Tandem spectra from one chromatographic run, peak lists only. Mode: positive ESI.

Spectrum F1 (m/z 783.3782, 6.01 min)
(80.0549; 16),
(133.0827; 23),
(216.1817; 9),
(247.2229; 10),
(248.2187; 9),
(279.1849; 12),
(283.1119; 8),
(288.1835; 10),
(390.8481; 8),
(391.9025; 9),
(423.2515; 10),
(483.2936; 9),
(541.3126; 14),
(542.3942; 11),
(543.2893; 15),
(544.3186; 9),
(581.3629; 9),
(601.3360; 10),
(603.3365; 11),
(663.3212; 9),
(663.3686; 9),
(714.4210; 8),
(719.3655; 10),
(720.3730; 12),
(721.3503; 17),
(721.3809; 22),
(723.3083; 13),
(723.3550; 20),
(724.3550; 11),
(725.3633; 11),
(779.3936; 15),
(779.4361; 12),
(780.3754; 19),
(781.3313; 12),
(781.4019; 100),
(783.3802; 83)

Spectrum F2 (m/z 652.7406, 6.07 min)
(87.0455; 20),
(89.0600; 64),
(121.0642; 34),
(124.0798; 12),
(131.0697; 17),
(133.0839; 95),
(144.0776; 28),
(166.0904; 17),
(177.1109; 100),
(221.1389; 18),
(225.1285; 13),
(232.1286; 15),
(243.1460; 12),
(247.2059; 15),
(271.2045; 16),
(273.1828; 12),
(273.2226; 12),
(273.6938; 16),
(291.2312; 25),
(292.8367; 17),
(299.1882; 11),
(327.2010; 12),
(335.2561; 14),
(377.2413; 10),
(407.2066; 13),
(451.2282; 20),
(568.8631; 19),
(593.3360; 13),
(603.0322; 24),
(622.9674; 11),
(645.0674; 20),
(645.4043; 13),
(650.4178; 22),
(650.7492; 22),
(651.0768; 28),
(652.7362; 59)

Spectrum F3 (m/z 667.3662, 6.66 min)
(83.0867; 4),
(105.0683; 4),
(109.1000; 3),
(129.0729; 4),
(133.0832; 4),
(133.1038; 7),
(135.1142; 3),
(159.1143; 4),
(167.1127; 3),
(191.1226; 4),
(199.1188; 3),
(325.2723; 5),
(326.2738; 4),
(399.8541; 3),
(427.2815; 6),
(428.2879; 4),
(449.2597; 3),
(450.0569; 3),
(477.2542; 3),
(483.3077; 4),
(485.3144; 5),
(487.2962; 7),
(487.3375; 3),
(545.3434; 7),
(547.3290; 20),
(548.3285; 6),
(549.3339; 3),
(605.3660; 7),
(607.2713; 3),
(607.3442; 26),
(608.3497; 12),
(664.3818; 3),
(664.4092; 3),
(664.4667; 12),
(665.3837; 18),
(667.3646; 100)

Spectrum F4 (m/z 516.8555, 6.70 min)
(89.0590; 84),
(117.0938; 21),
(124.0823; 12),
(133.0848; 100),
(144.0740; 12),
(155.1360; 11),
(166.0886; 21),
(177.1104; 66),
(188.1083; 22),
(210.1166; 24),
(227.2363; 12),
(232.1268; 11),
(279.1997; 15),
(315.2894; 13),
(323.2323; 22),
(327.2021; 18),
(371.2318; 23),
(415.2652; 12),
(417.2346; 21),
(499.3671; 13),
(506.3624; 16),
(508.3373; 55),
(508.8423; 27),
(509.3214; 26),
(514.3696; 12),
(515.3343; 15),
(516.8589; 34)

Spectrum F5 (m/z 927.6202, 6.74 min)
(89.0631; 2),
(119.0839; 2),
(133.0866; 6),
(135.1148; 2),
(161.1334; 2),
(171.1136; 3),
(203.1795; 3),
(215.1802; 3),
(243.2092; 2),
(363.3130; 2),
(505.3200; 3),
(565.3517; 5),
(623.3925; 3),
(625.3683; 4),
(626.3825; 2),
(685.3967; 3),
(686.4046; 4),
(728.4212; 2),
(746.4265; 2),
(804.4116; 2),
(805.4196; 3),
(807.4423; 3),
(833.4705; 2),
(847.5679; 2),
(864.4876; 2),
(865.4474; 4),
(866.4733; 4),
(905.7686; 2),
(923.4996; 7),
(923.6657; 10),
(924.4996; 11),
(924.6384; 4),
(924.6847; 3),
(925.3889; 2),
(925.4812; 45),
(927.6227; 100)

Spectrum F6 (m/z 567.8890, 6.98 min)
(83.0869; 21),
(89.0575; 21),
(111.0421; 21),
(117.0918; 19),
(133.0816; 34),
(135.0936; 17),
(144.0771; 51),
(177.1125; 86),
(210.1154; 27),
(211.1757; 22),
(221.1315; 19),
(274.1949; 20),
(276.1594; 46),
(279.1189; 19),
(286.7241; 17),
(287.2005; 18),
(307.6897; 30),
(308.2328; 19),
(310.3223; 20),
(323.8902; 17),
(329.3013; 22),
(374.2179; 25),
(374.2681; 18),
(436.7678; 25),
(450.3061; 21),
(461.2782; 23),
(461.7672; 37),
(496.2682; 22),
(512.2487; 21),
(551.3221; 18),
(556.9033; 34),
(559.3818; 93),
(559.8812; 56),
(565.3426; 18),
(565.9171; 37),
(567.8905; 100)

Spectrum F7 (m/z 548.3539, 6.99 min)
(79.0542; 3),
(81.0315; 5),
(83.0842; 5),
(89.0576; 7),
(133.0841; 21),
(155.0741; 5),
(166.0814; 3),
(177.1097; 7),
(186.1241; 3),
(188.1087; 3),
(199.1271; 10),
(221.1353; 3),
(232.1302; 8),
(264.7021; 4),
(265.1674; 5),
(291.2185; 3),
(308.2067; 3),
(330.7461; 3),
(375.1947; 5),
(378.2220; 3),
(420.2252; 5),
(427.3056; 3),
(435.2225; 6),
(439.2532; 5),
(537.3691; 9),
(537.8522; 5),
(545.3687; 6),
(545.8803; 7),
(546.3896; 15),
(548.3524; 100)

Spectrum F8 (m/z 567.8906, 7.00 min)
(85.1001; 35),
(89.0595; 33),
(131.0863; 62),
(133.0843; 46),
(135.0982; 35),
(155.0995; 80),
(188.0971; 37),
(190.1269; 40),
(221.1378; 63),
(232.1303; 44),
(235.9903; 51),
(282.2942; 41),
(297.2392; 57),
(298.1607; 58),
(308.7275; 43),
(311.7118; 44),
(333.1803; 41),
(391.3319; 35),
(409.3318; 40),
(412.3251; 38),
(417.7239; 41),
(438.2414; 36),
(461.2583; 37),
(511.3421; 42),
(557.4079; 83),
(557.9269; 40),
(559.3755; 70),
(559.8822; 100),
(564.4120; 73),
(565.3386; 62)

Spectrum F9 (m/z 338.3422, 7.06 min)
(85.0642; 11),
(97.1021; 8),
(105.0322; 9),
(109.1000; 9),
(111.1177; 9),
(115.1141; 12),
(123.1149; 11),
(136.1237; 12),
(137.0969; 7),
(149.1243; 7),
(153.1275; 14),
(163.1454; 6),
(168.1483; 6),
(211.0814; 8),
(211.1982; 9),
(215.9601; 10),
(239.0790; 7),
(243.2091; 7),
(282.2779; 9),
(287.2690; 6),
(291.2336; 14),
(292.9328; 6),
(303.3057; 7),
(308.8888; 8),
(321.3167; 19),
(338.3445; 100)

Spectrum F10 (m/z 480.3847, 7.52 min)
(83.0836; 8),
(88.0455; 8),
(93.0683; 10),
(103.0407; 8),
(103.0758; 7),
(108.0714; 11),
(121.0899; 6),
(126.1005; 10),
(141.1604; 6),
(147.1084; 6),
(155.1814; 8),
(175.1496; 6),
(177.0890; 6),
(177.1129; 11),
(219.1813; 5),
(231.0491; 5),
(235.1236; 6),
(239.1622; 9),
(253.1330; 11),
(279.1584; 5),
(282.2006; 5),
(283.2636; 100),
(284.2670; 51),
(295.2310; 7),
(316.2272; 4),
(320.8832; 9),
(405.7664; 8),
(417.3016; 9),
(427.3340; 6),
(445.3273; 6),
(460.3536; 10),
(463.2874; 7),
(463.3603; 5),
(464.3993; 14),
(477.3814; 6)

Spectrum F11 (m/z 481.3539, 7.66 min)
(87.0435; 13),
(129.0791; 9),
(151.1538; 7),
(226.9006; 7),
(233.1805; 6),
(266.2256; 5),
(284.2520; 7),
(285.2439; 5),
(302.2771; 5),
(322.1835; 4),
(354.1762; 8),
(361.2273; 7),
(362.2154; 8),
(382.3124; 8),
(387.8134; 6),
(422.6882; 6),
(462.4183; 5),
(464.2761; 4),
(479.3590; 11),
(481.3509; 100)

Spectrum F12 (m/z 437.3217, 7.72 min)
(80.9740; 10),
(83.0875; 10),
(87.0423; 10),
(95.0889; 6),
(98.9845; 96),
(107.0675; 11),
(109.0875; 9),
(131.0707; 6),
(137.0241; 7),
(163.1563; 14),
(177.1126; 9),
(226.1672; 9),
(230.0043; 5),
(239.1473; 10),
(239.1800; 7),
(293.1845; 8),
(364.1919; 7),
(419.8376; 7),
(435.1290; 7),
(435.2347; 7),
(435.3094; 12),
(437.3203; 100)

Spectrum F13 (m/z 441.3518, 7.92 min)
(84.0884; 12),
(89.0604; 5),
(95.0866; 8),
(98.1041; 9),
(153.1188; 11),
(163.1454; 12),
(228.1399; 10),
(228.1778; 6),
(236.2013; 6),
(268.2167; 7),
(311.2908; 8),
(319.1863; 5),
(321.3156; 7),
(327.1047; 11),
(349.1834; 7),
(379.2511; 7),
(438.5126; 6),
(439.2162; 7),
(439.8391; 6),
(441.3487; 100)

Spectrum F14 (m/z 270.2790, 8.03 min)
(85.0974; 6),
(98.1013; 7),
(125.1002; 9),
(187.1911; 4),
(253.2112; 4),
(270.2754; 100)

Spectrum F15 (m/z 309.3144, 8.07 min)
(85.1014; 33),
(95.0849; 30),
(97.1007; 49),
(214.8770; 27),
(250.2785; 29),
(270.2806; 58),
(272.8820; 26),
(274.0952; 22),
(289.2182; 28),
(291.3125; 20),
(309.3112; 100)

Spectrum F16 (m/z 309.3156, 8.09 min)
(97.0968; 6),
(111.1178; 6),
(123.1107; 5),
(135.1100; 5),
(153.1622; 6),
(163.1567; 6),
(170.0208; 10),
(171.1100; 6),
(179.0288; 7),
(235.2427; 9),
(239.2313; 14),
(240.2389; 8),
(243.1910; 7),
(248.8674; 7),
(309.3174; 100)

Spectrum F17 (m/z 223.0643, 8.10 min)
(116.0533; 37),
(119.0873; 47),
(137.9654; 33),
(149.0213; 31),
(156.9744; 38),
(160.9025; 22),
(169.9386; 29),
(177.9579; 74),
(178.1242; 35),
(200.9684; 59),
(207.0290; 27),
(209.0136; 100),
(210.0113; 32)

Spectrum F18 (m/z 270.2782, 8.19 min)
(83.0839; 4),
(270.2812; 100)

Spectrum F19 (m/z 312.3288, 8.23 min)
(83.0906; 7),
(109.1012; 7),
(115.0504; 7),
(163.1129; 5),
(163.1494; 6),
(171.1400; 7),
(179.1389; 5),
(213.8756; 6),
(214.9798; 5),
(218.9476; 5),
(256.2209; 5),
(259.2321; 4),
(270.2733; 6),
(270.3048; 4),
(293.2052; 12),
(310.1294; 6),
(310.3012; 5),
(312.3248; 100)

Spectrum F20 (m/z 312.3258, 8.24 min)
(85.0624; 4),
(85.1025; 6),
(87.0778; 4),
(109.0991; 3),
(139.1335; 4),
(142.0786; 3),
(161.1312; 5),
(163.1434; 5),
(212.0764; 4),
(237.1068; 3),
(270.2821; 4),
(295.2354; 3),
(309.3204; 3),
(310.3075; 3),
(312.3284; 100)

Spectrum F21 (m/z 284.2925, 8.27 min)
(113.1314; 11),
(116.1076; 12),
(214.2081; 5),
(221.8873; 7),
(242.2490; 10),
(247.2396; 9),
(249.9001; 7),
(265.2535; 8),
(284.2941; 100)

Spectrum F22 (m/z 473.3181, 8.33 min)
(98.0996; 5),
(98.9823; 10),
(103.0752; 4),
(131.0844; 3),
(133.0821; 4),
(133.1011; 4),
(147.1167; 4),
(159.1116; 4),
(174.0360; 4),
(199.1149; 4),
(215.1765; 4),
(229.0962; 5),
(249.0697; 49),
(249.1299; 6),
(250.0724; 4),
(251.0439; 7),
(268.0802; 4),
(292.1529; 5),
(305.1296; 47),
(306.1269; 9),
(307.1302; 5),
(315.1964; 4),
(359.4102; 4),
(360.1402; 6),
(360.9920; 5),
(361.1898; 100),
(362.1650; 8),
(362.2011; 20),
(403.3349; 4),
(417.2525; 34),
(418.2659; 15),
(419.2557; 8),
(435.3581; 4),
(446.8488; 5),
(471.3267; 20),
(473.3116; 64)

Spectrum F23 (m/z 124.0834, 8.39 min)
(117.4235; 7),
(124.0874; 100)

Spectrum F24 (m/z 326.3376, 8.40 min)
(97.0950; 9),
(137.0587; 10),
(162.9054; 7),
(217.0742; 7),
(256.2448; 7),
(284.2939; 57),
(285.2938; 23),
(310.3045; 7),
(326.3416; 100)

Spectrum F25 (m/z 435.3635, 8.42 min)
(85.1040; 4),
(86.1046; 4),
(98.9837; 100),
(99.9888; 7),
(116.9940; 13),
(119.0857; 3),
(123.1170; 2),
(138.0927; 3),
(152.0830; 2),
(165.0903; 4),
(169.1933; 3),
(174.1015; 4),
(179.0018; 3),
(181.9809; 2),
(191.1068; 14),
(195.1379; 3),
(203.1723; 3),
(207.2029; 3),
(209.0976; 3),
(214.9880; 3),
(215.9847; 2),
(229.0006; 2),
(229.9928; 2),
(245.9120; 4),
(249.0755; 3),
(265.0804; 3),
(267.0870; 3),
(267.1648; 5),
(283.0418; 2),
(293.2819; 2),
(325.3057; 3),
(349.1983; 2),
(415.3391; 2),
(433.3018; 8),
(433.3522; 7),
(433.4146; 3)

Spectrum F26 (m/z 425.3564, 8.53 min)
(138.1282; 4),
(159.1047; 5),
(166.0964; 7),
(175.1377; 11),
(185.0426; 4),
(188.1502; 3),
(196.1239; 6),
(203.1331; 4),
(207.1775; 4),
(247.1242; 5),
(268.1165; 3),
(287.2027; 4),
(287.2429; 4),
(312.1555; 6),
(358.9476; 3),
(374.3446; 6),
(385.1441; 3),
(405.8794; 3),
(423.3343; 3),
(425.3600; 100)

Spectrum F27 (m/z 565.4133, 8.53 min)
(85.0659; 5),
(87.0397; 3),
(89.0527; 4),
(99.0827; 4),
(109.1001; 4),
(117.0902; 5),
(119.0841; 6),
(122.1054; 3),
(157.0992; 7),
(160.1185; 4),
(161.1170; 3),
(163.1566; 4),
(181.1222; 4),
(183.9313; 5),
(207.1221; 3),
(215.1419; 4),
(221.1559; 4),
(222.8269; 4),
(253.1835; 3),
(259.2003; 4),
(268.7231; 4),
(272.7049; 3),
(282.2808; 8),
(283.2670; 6),
(306.2366; 3),
(309.3169; 3),
(310.3087; 5),
(311.2918; 9),
(312.2964; 4),
(339.3214; 4),
(368.2777; 4),
(476.3721; 3),
(527.4934; 3),
(562.3318; 4),
(563.4924; 4),
(565.4068; 100)

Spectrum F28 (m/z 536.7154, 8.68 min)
(101.0984; 8),
(113.1329; 10),
(117.0888; 30),
(118.1011; 14),
(137.1086; 9),
(145.0877; 10),
(158.1223; 11),
(166.1252; 10),
(174.9668; 16),
(175.1447; 19),
(176.1368; 10),
(186.1267; 23),
(201.0873; 13),
(212.2339; 11),
(215.1469; 15),
(223.0621; 20),
(225.0368; 13),
(228.0397; 9),
(233.1749; 15),
(244.1551; 10),
(255.1576; 15),
(282.2810; 100),
(283.2817; 39),
(299.3019; 16),
(302.2033; 11),
(305.3266; 9),
(331.2339; 9),
(339.3260; 44),
(357.3534; 8),
(379.1404; 8),
(390.2489; 12),
(407.3288; 9),
(429.2878; 8),
(452.8454; 10),
(533.4106; 8),
(534.3926; 11)

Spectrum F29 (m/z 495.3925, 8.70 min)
(95.0846; 3),
(98.9850; 100),
(116.9954; 22),
(125.0941; 3),
(138.9788; 3),
(161.1331; 8),
(170.1542; 3),
(175.1314; 3),
(203.1405; 4),
(205.1924; 3),
(252.0448; 4),
(257.2271; 3),
(267.1718; 14),
(268.1809; 6),
(313.2358; 3),
(319.3332; 3),
(401.3234; 5),
(434.4910; 4),
(435.2653; 3),
(435.3624; 24),
(436.3696; 6),
(436.4770; 5),
(457.3419; 9),
(457.8712; 3),
(458.3505; 6),
(475.4135; 3),
(479.3645; 4),
(493.2178; 3),
(493.5491; 5)

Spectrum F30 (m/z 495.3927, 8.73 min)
(87.0447; 4),
(89.0597; 2),
(98.9831; 100),
(116.0747; 4),
(116.9937; 9),
(155.0130; 2),
(181.0925; 2),
(187.1251; 3),
(225.1410; 2),
(266.7658; 3),
(267.1743; 14),
(285.1809; 2),
(389.1758; 2),
(435.3591; 21),
(436.3712; 8),
(457.3361; 8),
(493.2291; 2)

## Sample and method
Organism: Homo sapiens
MS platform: maXis
Study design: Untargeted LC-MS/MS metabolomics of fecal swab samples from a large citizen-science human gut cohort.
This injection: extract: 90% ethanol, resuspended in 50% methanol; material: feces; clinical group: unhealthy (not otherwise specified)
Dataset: AmericanGut3K dataset
Keywords: Fecal
Accession: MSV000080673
